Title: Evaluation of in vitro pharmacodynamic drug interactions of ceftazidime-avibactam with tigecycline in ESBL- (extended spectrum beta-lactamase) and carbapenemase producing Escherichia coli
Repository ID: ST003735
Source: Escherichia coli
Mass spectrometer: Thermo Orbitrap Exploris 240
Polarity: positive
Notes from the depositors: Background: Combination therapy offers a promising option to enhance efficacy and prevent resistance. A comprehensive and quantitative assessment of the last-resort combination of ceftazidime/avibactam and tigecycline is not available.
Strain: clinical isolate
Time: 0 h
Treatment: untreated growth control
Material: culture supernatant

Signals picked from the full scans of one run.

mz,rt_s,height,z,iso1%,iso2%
766.5062,160,2.4e6,1,54,18
328.2125,160,1.8e6,-,-,-
644.4414,160,1.3e6,-,-,-
228.4187,160,7.9e5,-,-,-
570.3491,160,6.4e5,1,40,-
578.3656,161,4.0e6,1,34,-
329.2201,161,2.2e6,-,-,-
385.2806,161,1.4e6,1,16,-
613.3435,161,1.1e6,-,-,-
259.1109,161,8.0e5,-,-,-
229.1182,162,5.9e6,1,15,-
293.1130,162,3.4e6,-,-,-
300.1551,162,1.7e6,-,-,-
366.1788,162,1.0e6,-,-,-
169.1334,162,9.0e5,-,-,-
74.0599,162,8.1e5,-,-,-
530.3180,162,6.6e5,-,-,-
70.0639,163,2.8e6,-,-,-
457.2289,163,2.1e6,1,28,-
405.1656,163,2.1e6,-,-,-
251.1587,163,2.0e6,-,-,-
403.1533,163,1.1e6,-,-,-
641.4224,163,7.9e5,-,-,-
121.0759,163,7.5e5,-,-,-
653.3858,163,6.1e5,1,42,-
643.4381,164,3.3e6,-,-,-
328.2331,164,2.0e6,-,-,-
231.1766,164,1.2e6,-,-,-
627.3704,164,8.2e5,-,-,-
537.2995,164,6.0e5,-,-,-
696.3801,165,1.4e6,1,36,-
556.3699,166,2.6e6,-,-,-
231.1626,166,1.3e6,-,-,-
254.1172,166,1.1e6,-,-,-
521.2235,166,1.0e6,1,30,-
229.1468,166,9.2e5,-,-,-
180.1494,166,6.3e5,-,-,-
245.1495,167,1.2e6,-,-,-
166.0722,167,1.2e6,-,-,-
599.3280,167,1.2e6,1,42,-
279.1585,167,8.4e5,-,-,-
325.1755,168,4.0e6,-,-,-
281.1771,168,1.8e6,-,-,-
594.3857,168,9.1e5,-,-,-
61.0395,168,6.9e5,-,-,-
326.1708,168,1.5e6,1,29,-
647.3278,169,1.7e6,1,43,-
578.3181,169,9.2e5,-,-,-
360.1954,170,6.1e6,1,15,5
124.0392,170,1.5e6,-,-,-
749.4067,170,1.2e6,1,48,-
183.1491,170,8.9e5,-,-,-
539.3183,171,1.1e6,1,27,-
280.1676,171,1.1e6,-,-,-
251.1613,171,7.2e5,-,-,-
326.1788,171,6.8e5,-,-,-
272.1392,171,6.6e5,-,-,-
306.1083,172,1.9e6,1,31,-
156.1130,172,1.0e6,-,-,-
619.3079,172,9.8e5,-,-,-
722.3900,172,6.8e5,-,-,-
427.3024,172,6.1e5,-,-,-
251.1418,173,1.6e6,-,-,-
288.0977,173,9.3e5,-,-,-
370.1688,174,2.6e6,-,-,-
558.3277,174,2.0e6,1,36,-
378.2134,174,1.0e6,-,-,-
699.3911,174,9.7e5,1,38,-
597.3124,174,7.5e5,-,-,-
562.3343,174,6.7e5,-,-,-
554.2812,174,6.1e5,1,32,-
164.0705,175,6.8e5,-,-,-
701.4073,176,1.4e6,1,37,-
251.1432,176,1.4e6,-,-,-
566.3657,176,1.2e6,-,-,-
247.1189,177,1.5e6,-,-,-
721.3868,178,1.6e6,-,-,-
633.3121,178,8.1e5,-,-,-
493.2922,178,7.7e5,-,-,-
408.2491,179,7.0e6,1,22,-
350.2072,179,6.1e6,-,-,-
644.3758,179,2.4e6,1,32,-
265.1443,179,1.1e6,-,-,-
721.4487,179,9.0e5,-,-,-
128.0704,179,6.4e5,-,-,-
741.4281,179,6.1e5,1,75,45
265.1469,180,1.1e6,-,-,-
289.1755,180,5.8e5,-,-,-
240.1018,181,7.1e6,1,14,-
229.1619,181,1.3e6,-,-,-
735.3913,181,1.1e6,1,40,-
206.1174,181,7.0e5,-,-,-
787.4585,181,6.4e5,-,-,-
261.0902,182,4.0e6,1,10,6
120.0807,182,3.7e6,-,-,-
445.3018,182,2.6e6,1,25,-
622.3802,182,2.3e6,1,35,-
85.0759,182,1.6e6,-,-,-
351.2104,182,1.3e6,-,-,-
245.1283,182,1.1e6,-,-,-
580.3700,182,1.1e6,1,31,-
658.3787,182,9.9e5,1,33,-
235.1440,182,9.1e5,-,-,-
526.2738,182,8.7e5,-,-,-
624.3966,182,8.7e5,1,33,-
521.1729,182,8.0e5,-,-,-
513.2675,182,7.4e5,1,34,-
416.2153,182,7.1e5,-,-,-
362.2109,182,1.1e6,-,-,-
607.3806,182,1.1e6,1,37,-
209.1284,182,9.6e5,-,-,-
385.2806,182,8.2e5,1,28,-
719.4330,182,8.1e5,-,-,-
229.1642,182,7.1e5,-,-,-
358.1429,182,6.7e5,-,-,-
228.4182,182,6.2e5,-,-,-
231.1586,183,1.0e6,1,15,-
189.1021,183,9.2e5,-,-,-
266.1509,183,7.1e5,-,-,-
86.0964,184,5.7e6,-,-,-
231.1623,184,1.7e6,1,9,-
229.1472,184,1.3e6,-,-,-
285.1343,186,3.8e6,1,20,-
525.2702,186,2.8e6,-,-,-
556.3334,186,1.1e6,-,-,-
174.1235,186,6.9e5,-,-,-
420.1795,186,6.3e5,-,-,-
287.1711,187,4.0e6,1,15,-
396.1949,187,1.8e6,1,22,-
342.2133,187,1.6e6,-,-,-
312.1916,187,7.3e5,-,-,-
104.0527,189,1.3e6,-,-,-
70.0650,190,4.4e6,-,-,-
229.1481,190,1.1e6,-,-,-
76.0392,190,7.9e5,-,-,-
227.1252,190,7.6e5,-,-,-
415.2549,191,1.7e6,1,28,-
429.2816,191,1.3e6,-,-,-
104.0527,193,1.6e6,-,-,-
441.2816,193,6.4e5,-,-,-
619.2992,193,6.2e5,1,32,-
357.1654,194,2.4e6,1,20,-
229.1471,194,1.3e6,-,-,-
217.1367,194,6.2e5,-,-,-
273.1442,194,5.9e5,-,-,-
229.1604,194,1.4e6,-,-,-
487.3121,194,1.3e6,-,-,-
587.3279,194,9.9e5,-,-,-
229.1620,195,1.5e6,-,-,-
313.1544,197,1.0e6,1,19,-
619.3440,197,1.0e6,1,37,-
185.1283,199,1.5e6,-,-,-
556.3698,200,2.8e6,1,31,-
120.0806,200,1.4e6,-,-,-
655.4381,200,6.2e5,-,-,-
305.1491,201,1.8e6,-,-,-
249.0902,201,1.7e6,-,-,-
227.1753,202,9.4e5,-,-,-
459.2598,203,3.6e6,-,-,-
584.3217,203,1.2e6,1,27,-
641.4223,203,9.6e5,1,42,-
417.2163,203,8.6e5,-,-,-
346.2334,204,2.0e6,1,24,-
132.1017,205,6.9e6,-,-,-
643.4380,205,3.4e6,1,37,8
578.3546,205,1.7e6,-,-,-
104.1043,205,9.4e5,-,-,-
414.2790,205,7.8e5,-,-,-
479.2528,205,6.8e5,1,20,-
213.1597,206,3.4e6,-,-,-
120.0806,206,1.5e6,-,-,-
647.4327,206,5.9e5,-,-,-
231.1620,207,4.2e6,1,6,-
359.1599,208,3.8e6,1,23,-
413.2756,208,3.2e6,-,-,-
653.4199,208,7.9e5,-,-,-
105.1102,208,7.1e6,-,-,-
90.0548,208,2.7e6,-,-,-
104.1046,208,1.5e6,-,-,-
445.3018,208,1.2e6,-,-,-
633.3121,209,3.7e6,1,35,9
631.2963,209,9.7e5,-,-,-
231.1863,209,6.1e5,-,-,-
718.3646,210,9.4e5,1,55,-
231.1890,210,7.7e5,-,-,-
105.1039,210,5.8e5,-,-,-
522.4220,211,5.8e6,1,28,-
171.1491,211,4.0e6,1,15,-
231.1528,211,8.8e5,-,-,-
364.1865,211,6.8e5,-,-,-
437.3694,212,1.8e6,1,20,-
652.4098,212,1.3e6,-,-,-
551.3378,212,1.1e6,-,-,-
542.3908,213,6.1e5,-,-,-
302.2072,214,2.5e6,1,17,-
557.4015,214,1.3e6,-,-,-
228.4167,214,1.2e6,-,-,-
317.2199,214,1.0e6,-,-,-
104.1097,214,9.7e5,-,-,-
550.3341,215,4.0e6,-,-,-
